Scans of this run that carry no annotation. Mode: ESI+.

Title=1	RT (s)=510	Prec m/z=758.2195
#peak_mz,Abundance
147.0660,19
184.0729,100
207.0331,13
221.0837,29
266.9996,9
281.0499,150
295.1062,11
326.9668,16
341.0176,57
355.0684,41
400.9887,6
415.0376,43
429.0893,77
503.1056,110
741.1943,7
758.2211,999

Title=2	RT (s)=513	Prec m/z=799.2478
#peak_mz,Abundance
59.0632,77
149.0216,33
167.0353,30
184.0723,417
279.1563,41
337.2758,61
338.2744,74
391.2685,27
391.2886,186
392.2908,228
636.5939,49
658.6451,53
659.6108,23
670.6182,25
695.6201,31
739.4288,32
781.6467,66
782.6067,25
791.0494,33
799.2480,999

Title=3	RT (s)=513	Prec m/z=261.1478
#peak_mz,Abundance
98.9755,999
98.9838,500
99.9783,96
119.0840,52
139.9995,113
140.9829,199
141.0047,511
142.0343,228
158.9940,271
159.0021,121
159.9964,363
160.0359,933
164.9545,184
201.0506,68
220.0623,284
243.1422,298
244.1258,75

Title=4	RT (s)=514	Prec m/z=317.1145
#peak_mz,Abundance
88.1133,45
95.0916,10
98.9767,26
256.9633,198
282.2469,18
300.1670,37
317.1164,999

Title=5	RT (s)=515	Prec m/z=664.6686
#peak_mz,Abundance
59.0629,57
278.2840,32
279.2867,31
383.1457,11
439.2096,14
440.2021,15
440.2210,20
495.2634,29
496.2718,152
551.3134,16
551.3332,36
552.3336,182
607.3911,31
608.3986,255
628.6349,12
629.5154,16
629.5455,16
646.6413,216
646.6823,20
647.5410,20
647.6556,25
664.6671,999

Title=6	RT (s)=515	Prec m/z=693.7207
#peak_mz,Abundance
88.1131,204
262.2518,39
301.1415,97
302.1380,117
303.1420,61
340.2886,28
395.3584,48
413.2663,92
414.2686,243
415.2678,212
579.5347,51
606.6161,100
606.6441,41
630.6089,45
630.6407,26
631.6287,51
633.6416,51
648.6425,32
658.5742,32
675.6704,50
676.6241,33
693.7198,999

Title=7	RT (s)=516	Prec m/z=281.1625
#peak_mz,Abundance
121.0288,41
123.0352,40
149.0234,561
150.0268,752
151.0285,999
205.0856,39
206.0894,76
207.0919,157
281.1648,207

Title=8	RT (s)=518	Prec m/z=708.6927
#peak_mz,Abundance
59.0633,81
88.1130,22
367.3482,5
385.3492,16
386.3564,11
387.3548,11
429.2507,12
430.2463,6
551.3364,5
632.6254,16
650.6641,7
663.4627,16
667.2457,10
673.6266,7
690.6460,7
691.4811,17
691.5681,11
708.6966,999

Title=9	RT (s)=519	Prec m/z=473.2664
#peak_mz,Abundance
59.0626,136
88.1135,14
301.1475,63
371.2088,98
413.2574,171
413.2779,185
413.7998,59
473.2650,999

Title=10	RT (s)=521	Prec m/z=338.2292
#peak_mz,Abundance
57.0728,34
59.0623,999
60.0634,132
60.0808,205
214.9592,44
256.2668,36
256.9677,60
279.1669,112
303.3042,79
321.3162,41

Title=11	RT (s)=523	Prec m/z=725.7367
#peak_mz,Abundance
59.0636,46
88.1124,253
89.1162,22
102.1344,17
264.2634,19
308.3003,40
335.1209,74
335.1420,42
370.3663,22
370.3799,33
413.2704,47
447.3870,36
542.4800,100
619.6418,29
620.5996,43
620.6312,72
620.6586,72
637.6255,29
638.6354,44
665.4631,37
666.4734,230
725.7376,999

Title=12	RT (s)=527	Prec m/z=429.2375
#peak_mz,Abundance
59.0610,7
59.0659,10
88.1094,12
88.1186,16
89.1164,8
137.1010,20
149.0900,16
163.1122,44
165.0935,166
189.1256,18
191.1126,18
201.1252,30
205.1207,18
324.9817,31
399.2704,26
429.2414,999

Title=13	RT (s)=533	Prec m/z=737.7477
#peak_mz,Abundance
88.1131,288
264.2694,39
614.6198,17
632.6294,245
650.6390,109
737.7469,999

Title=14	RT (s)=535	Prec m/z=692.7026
#peak_mz,Abundance
59.0629,67
301.1419,199
302.1445,113
339.2910,20
413.2657,331
414.2709,497
632.6412,20
657.5798,31
674.6204,16
674.6691,27
692.7008,999

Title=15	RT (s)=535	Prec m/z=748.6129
#peak_mz,Abundance
88.1106,15
184.0714,22
432.3478,152
492.3668,8
607.5603,17
640.5491,9
661.6694,21
686.8281,6
695.6636,15
713.6057,28
713.7358,9
730.5551,6
748.6085,999

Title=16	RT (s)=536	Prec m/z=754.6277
#peak_mz,Abundance
633.6492,39
634.6473,34
672.6270,999
713.3590,37
713.3914,111
754.6237,625

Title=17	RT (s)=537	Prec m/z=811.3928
#peak_mz,Abundance
184.0732,573
185.0753,65
600.5107,32
693.3381,41
709.3810,999
751.6093,34

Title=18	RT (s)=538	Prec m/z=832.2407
#peak_mz,Abundance
147.0645,8
184.0716,13
207.0327,9
221.0843,37
266.9959,14
281.0519,69
295.1030,10
341.0185,25
355.0682,219
400.9814,7
415.0365,27
429.0903,27
503.1064,27
577.1298,20
649.5168,21
773.5088,28
815.2040,9
832.2437,999

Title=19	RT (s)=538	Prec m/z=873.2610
#peak_mz,Abundance
59.0630,35
184.0735,82
573.4797,8
574.4828,10
575.5081,11
576.4821,10
576.5073,12
600.4987,15
600.5223,10
782.5695,9
786.6038,234
786.6629,15
813.4645,9
813.5289,15
815.6362,10
815.6840,21
815.7135,15
856.7397,16
873.2688,999

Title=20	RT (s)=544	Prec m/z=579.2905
#peak_mz,Abundance
301.1411,999
579.2905,190

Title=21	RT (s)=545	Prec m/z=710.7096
#peak_mz,Abundance
59.0624,50
88.1129,45
411.3478,420
437.3612,49
439.3774,357
465.3933,254
467.4107,148
493.4255,999
521.4558,501
549.4890,70
693.6021,33
710.7116,761

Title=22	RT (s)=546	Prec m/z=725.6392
#peak_mz,Abundance
59.0628,67
265.2747,7
335.1257,49
413.2640,23
425.3766,7
542.4839,59
553.3263,20
609.4033,8
624.6576,21
652.6667,45
664.4462,26
665.4526,78
665.4883,12
665.8288,22
666.4865,46
666.5133,25
690.6039,7
690.6383,7
708.6326,26
725.6347,999

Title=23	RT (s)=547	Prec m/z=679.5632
#peak_mz,Abundance
264.2676,17
279.2815,11
283.2784,8
311.3193,9
369.3477,12
413.2698,44
643.6566,28
644.6351,10
661.6675,250
663.4679,13
679.5662,999

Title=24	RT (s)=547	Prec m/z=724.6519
#peak_mz,Abundance
59.0631,495
109.1063,99
165.0989,137
285.2619,100
361.2710,226
407.3792,144
425.3874,343
427.3881,98
481.4121,104
496.2728,361
552.3319,357
608.3972,374
647.6435,121
663.4588,92
664.4443,479
664.4675,999
666.6674,215
675.6643,93
689.6489,93
707.5005,221
707.6130,189
707.6592,95

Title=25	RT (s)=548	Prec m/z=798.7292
#peak_mz,Abundance
149.0233,169
184.0735,126
262.2556,186
264.2679,50
279.1571,59
279.1702,34
391.2869,825
496.4098,31
500.4786,155
501.3899,36
518.5018,41
597.5024,93
680.6189,246
716.5781,65
762.5718,33
780.7274,999

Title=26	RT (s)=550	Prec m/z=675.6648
#peak_mz,Abundance
360.3518,237
640.6268,999
658.6379,40
675.6642,105

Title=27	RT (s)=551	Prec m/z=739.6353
#peak_mz,Abundance
59.0617,84
80.9492,87
439.3580,46
440.3764,227
441.3802,337
442.3854,194
466.3958,60
467.3872,51
492.4179,75
493.4155,55
494.4124,48
520.4451,156
521.4358,101
521.4517,213
522.4518,372
523.4533,48
550.4802,41
578.5134,93
679.4510,60
680.6229,999
681.6208,753
704.5695,95

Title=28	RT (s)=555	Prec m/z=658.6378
#peak_mz,Abundance
360.3509,152
640.6285,999
658.6450,526

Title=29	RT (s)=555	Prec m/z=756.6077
#peak_mz,Abundance
184.0738,24
337.2434,121
397.2904,13
502.5010,11
696.5843,252
756.6052,999

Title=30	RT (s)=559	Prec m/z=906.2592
#peak_mz,Abundance
207.0317,8
221.0836,25
266.9994,7
281.0511,29
295.1026,10
341.0179,38
355.0704,90
415.0362,8
429.0892,134
503.1098,14
651.1446,5
889.2320,10
889.6997,6
906.2587,999

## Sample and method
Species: Homo sapiens
Run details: material: plasma; method: reversed-phase LC-MS QTOF positive mode; neuropathy: no neuropathy; clinical group: Pre-diabetic
Study: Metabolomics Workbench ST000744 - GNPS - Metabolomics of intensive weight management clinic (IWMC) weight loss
